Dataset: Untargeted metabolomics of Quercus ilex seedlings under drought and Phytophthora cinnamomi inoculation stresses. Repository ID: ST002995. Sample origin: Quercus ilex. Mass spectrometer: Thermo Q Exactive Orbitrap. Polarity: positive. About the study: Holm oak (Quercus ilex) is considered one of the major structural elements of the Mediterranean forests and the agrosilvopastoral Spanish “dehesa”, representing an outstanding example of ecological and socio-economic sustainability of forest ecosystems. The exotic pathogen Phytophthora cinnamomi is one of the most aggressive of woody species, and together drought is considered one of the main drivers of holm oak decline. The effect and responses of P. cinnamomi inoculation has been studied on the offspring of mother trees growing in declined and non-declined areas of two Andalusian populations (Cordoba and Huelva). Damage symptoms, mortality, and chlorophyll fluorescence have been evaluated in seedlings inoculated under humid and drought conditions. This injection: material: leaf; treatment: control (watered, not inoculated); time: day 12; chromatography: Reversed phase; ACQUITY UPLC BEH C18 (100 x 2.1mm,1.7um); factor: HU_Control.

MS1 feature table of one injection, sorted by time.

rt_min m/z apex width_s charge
9.49 613.2760 3.6e6 3 1
9.49 259.1898 1.5e6 3 1
9.49 657.3743 1.3e6 2 1
9.50 337.2343 1.7e6 3 -
9.50 288.2530 2.1e6 3 1
9.51 317.1143 1.0e7 4 1
9.51 363.1106 9.1e6 3 1
9.51 338.2316 5.5e6 3 1
9.51 369.1276 3.8e6 3 1
9.51 324.2161 3.7e6 3 1
9.51 395.1370 3.5e6 3 1
9.51 310.2346 3.3e6 3 1
9.51 121.0281 2.0e6 3 -
9.51 347.1330 1.6e6 3 1
9.51 310.2003 1.3e6 3 -
9.51 298.1321 1.3e6 2 2
9.54 316.2839 2.0e6 2 1
9.55 315.1926 1.9e6 4 -
9.57 162.9911 2.8e6 240 -
9.57 374.3257 1.8e6 3 1
9.58 383.2032 3.6e6 3 1
9.58 295.1665 1.9e6 2 1
9.59 497.3592 1.7e6 2 1
9.59 320.2554 8.8e6 3 1
9.60 280.2630 2.0e6 3 1
9.60 333.1731 1.7e6 2 1
9.60 200.2006 1.2e7 2 1
9.60 222.1824 9.5e6 2 1
9.60 339.1900 1.5e6 2 -
9.62 293.2083 4.0e6 3 1
9.62 285.2419 1.6e6 3 1
9.66 657.3748 2.3e6 2 1
9.66 398.2141 1.6e6 5 1
9.69 318.2398 6.8e6 4 1
9.69 431.2549 1.9e6 2 1
9.69 296.2580 1.7e6 4 1
9.69 235.1663 1.6e6 2 -
9.69 647.3391 5.5e6 5 1
9.71 324.2141 2.9e6 2 1
9.71 533.2788 2.2e6 2 1
9.71 401.2422 1.9e6 2 1
9.71 365.2655 1.3e6 2 1
9.72 503.2606 1.4e6 2 1
9.73 311.1258 1.6e6 3 1
9.74 310.2371 6.2e6 2 1
9.74 280.2631 4.4e6 3 1
9.74 331.1664 1.8e6 2 1
9.74 107.0489 1.8e6 2 -
9.74 290.2322 2.4e6 3 1
9.74 231.1586 1.8e6 2 -
9.74 495.3436 1.7e6 3 1
9.75 311.1613 2.3e6 2 1
9.75 567.3129 2.2e6 3 1
9.76 269.2083 1.2e7 2 1
9.76 317.2081 1.6e6 3 1
9.76 361.2342 1.3e6 3 1
9.77 224.0558 2.6e6 3 1
9.79 318.2398 2.7e6 2 -
9.80 173.9845 2.1e6 15 -
9.80 199.1689 3.1e6 3 1
9.80 503.2605 2.3e6 2 1
9.80 111.1166 1.5e6 3 -
9.80 304.2477 1.4e6 2 -
9.80 293.2082 1.3e6 4 1
9.81 313.2343 3.5e6 3 1
9.81 310.1684 1.9e6 2 1
9.81 264.1719 1.4e6 2 1
9.82 324.2141 3.1e6 2 1
9.83 315.1561 3.4e6 3 1
9.83 497.3593 4.4e6 3 1
9.83 319.2238 3.5e6 3 1
9.83 279.2314 2.3e6 3 1
9.83 357.2605 2.3e6 2 1
9.85 320.2554 3.5e6 4 1
9.85 401.2866 2.2e6 2 1
9.86 309.2031 6.9e6 2 1
9.86 284.3307 4.8e6 3 1
9.86 269.2082 2.4e6 3 1
9.86 287.2212 1.5e6 2 1
9.88 425.2138 6.3e6 2 1
9.90 647.3391 4.4e6 3 1
9.90 499.3749 2.5e6 2 1
9.91 694.3999 3.1e6 3 1
9.91 335.2573 1.8e6 2 1
9.92 393.3078 3.1e6 2 1
9.92 371.3261 2.4e6 2 1
9.92 497.3100 2.0e6 2 1
9.92 350.1749 1.8e6 3 2
9.92 659.3629 1.3e6 2 1
9.92 677.3738 1.3e6 2 1
9.94 322.2712 3.8e6 2 1
9.94 493.3128 1.6e6 2 1
9.95 394.3285 2.4e6 2 1
9.95 591.2707 5.5e6 4 1
9.95 537.3389 1.8e6 2 1
9.95 581.3650 1.6e6 2 1
9.96 324.2528 1.2e7 2 1
9.96 107.0489 7.1e6 2 1
9.96 345.1821 4.7e6 2 1
9.96 195.1014 3.6e6 2 1
9.96 251.1638 2.9e6 2 1
9.96 149.0594 1.8e6 2 -
9.96 350.2295 1.6e6 2 -
9.96 625.3913 1.6e6 2 1
9.96 355.3676 1.4e6 3 1
9.97 242.2838 1.7e6 3 1
9.98 497.3597 1.3e6 4 -
9.99 325.1620 2.3e6 2 1
9.99 499.3753 1.5e6 3 1
9.99 397.2918 7.1e6 2 1
9.99 455.3512 1.5e6 4 1
10.00 320.2555 6.1e6 3 1
10.00 278.6388 5.0e6 2 2
10.00 104.1068 3.9e6 3 -
10.00 518.3233 1.0e7 2 1
10.00 540.3052 5.3e6 2 1
10.01 250.1410 2.6e6 2 1
10.01 694.3999 1.8e6 2 1
10.01 353.2680 1.2e7 2 1
10.01 358.1637 8.3e6 2 2
10.01 322.2712 3.4e6 2 1
10.01 249.1820 1.8e6 2 -
10.02 476.2764 3.3e6 2 1
10.02 725.3649 1.7e6 2 1
10.02 498.2583 1.4e6 2 1
10.02 321.2396 9.6e6 2 1
10.02 281.2472 3.7e6 2 1
10.02 299.2577 1.7e6 2 1
10.03 319.2239 1.6e6 3 1
10.03 307.2603 3.1e6 3 1
10.04 140.0679 2.1e6 47 -
10.05 274.2137 3.1e6 6 1
10.06 194.1147 3.3e6 2 -
10.07 371.1620 1.7e6 12 1
10.08 532.3472 6.2e6 2 1
10.08 553.2765 4.2e6 3 1
10.08 497.3100 3.8e6 2 1
10.08 599.2728 2.5e6 2 1
10.08 261.2209 1.9e6 2 1
10.08 605.2899 1.5e6 2 1
10.08 307.2239 1.4e6 3 1
10.08 335.2574 2.8e6 2 1
10.09 363.2863 7.0e6 2 1
10.09 262.2138 2.3e6 3 1
10.09 240.2317 1.9e6 2 1
10.09 341.3045 1.6e6 2 1
10.10 104.1068 1.1e7 2 1
10.10 518.3233 1.0e7 2 1
10.10 540.3052 5.2e6 2 1
10.10 278.6388 5.1e6 2 2
10.10 394.3285 2.7e6 2 1
10.10 483.3802 1.4e6 3 1
10.11 333.2758 1.3e6 3 1
10.12 321.2395 4.4e6 3 1
10.12 476.2763 3.5e6 2 1
10.12 338.2658 1.6e6 2 -
10.12 257.6152 1.3e6 2 2
10.12 498.2582 1.3e6 2 1
10.12 173.9846 2.1e6 17 -
10.13 250.2137 3.3e6 2 1
10.13 228.2318 2.8e6 2 1
10.15 479.3487 1.5e6 5 -
10.15 481.3646 1.3e6 4 1
10.16 352.2452 2.6e6 2 1
10.16 701.3707 4.8e6 2 1
10.16 463.2657 2.8e6 5 -
10.16 359.1716 2.2e6 2 2
10.17 277.1375 1.0e7 2 2
10.17 532.3471 4.3e6 2 1
10.17 473.3619 2.9e6 2 1
10.17 553.2765 2.6e6 2 1
10.17 599.2728 2.3e6 2 1
10.17 261.2209 1.8e6 2 -
10.17 455.3512 1.6e6 3 1
10.17 605.2899 1.3e6 2 1
10.17 345.2394 8.9e6 2 1
10.17 305.2452 2.7e6 5 1
10.19 323.2551 5.7e6 3 1
10.19 283.2627 2.5e6 3 1
10.20 312.1840 5.3e6 2 1
10.20 739.3803 2.5e6 2 1
10.21 477.4382 4.7e6 2 1
10.21 266.1875 2.2e6 2 -
10.21 312.3618 4.9e6 3 1
10.22 381.2755 2.9e6 2 1
10.22 194.1147 4.0e6 2 1
10.22 187.1325 1.5e6 2 -
10.23 172.1328 7.4e6 2 1
10.23 368.2187 3.2e6 2 1
10.23 109.1009 1.4e6 2 -
10.23 362.1995 2.6e6 4 1
10.24 316.2032 5.7e6 5 1
10.24 261.2209 2.3e6 2 1
10.25 520.3387 2.7e6 2 1
10.25 262.2137 2.4e6 2 1
10.25 240.2316 1.6e6 2 1
10.25 542.3207 1.3e6 2 1
10.25 384.1926 4.9e6 2 1
10.25 701.3705 2.8e6 2 1
10.25 104.1067 1.7e6 2 -
